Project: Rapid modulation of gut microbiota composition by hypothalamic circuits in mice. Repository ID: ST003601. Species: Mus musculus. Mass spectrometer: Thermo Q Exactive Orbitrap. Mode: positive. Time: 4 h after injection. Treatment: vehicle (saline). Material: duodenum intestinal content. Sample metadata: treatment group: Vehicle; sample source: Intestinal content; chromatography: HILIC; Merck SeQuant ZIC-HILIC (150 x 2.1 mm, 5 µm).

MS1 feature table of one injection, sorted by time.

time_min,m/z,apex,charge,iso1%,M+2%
27.81,83.0405,2.6e5,-,-,-
27.81,84.0442,7.9e4,-,-,-
27.81,221.0255,3.3e4,-,-,-
27.86,194.0924,3.2e4,-,-,-
27.86,180.1130,3.1e4,-,-,-
27.92,308.0907,2.9e4,-,-,-
27.97,95.0635,6.2e4,-,-,-
27.97,81.0487,5.0e4,-,-,-
27.97,506.4924,3.7e4,-,-,-
27.97,149.0710,3.7e4,-,-,-
27.97,158.1539,3.2e4,-,-,-
27.97,156.1019,3.1e4,-,-,-
27.97,80.0326,2.9e4,-,-,-
28.02,82.0481,9.3e5,-,-,-
28.02,60.0811,3.8e5,1,5,-
28.02,81.0641,6.1e4,-,-,-
28.02,168.1131,3.2e4,-,-,-
28.02,73.0284,3.1e4,-,-,-
28.02,112.0393,3.0e4,-,-,-
28.08,83.0804,2.3e5,-,-,-
28.08,82.0527,8.1e4,-,-,-
28.13,83.0396,2.2e5,-,-,-
28.13,154.0610,4.3e4,-,-,-
28.13,224.8921,3.2e4,-,-,-
28.13,214.1185,3.2e4,-,-,-
28.23,84.0442,1.1e5,-,-,-
28.29,108.0682,6.5e5,-,-,-
28.29,94.0525,5.1e5,-,-,-
28.29,353.2683,3.1e4,-,-,-
28.34,116.0706,1.7e6,-,-,-
28.34,145.1335,1.5e5,-,-,-
28.34,198.9067,4.5e4,-,-,-
28.34,220.9773,4.3e4,-,-,-
28.34,390.2998,4.2e4,-,-,-
28.34,283.1752,2.9e4,-,-,-
28.39,76.0394,6.7e5,-,-,-
28.39,79.9898,4.3e5,-,-,-
28.39,114.0626,1.2e5,-,-,-
28.39,114.0704,1.2e5,-,-,-
28.39,95.0635,6.6e4,-,-,-
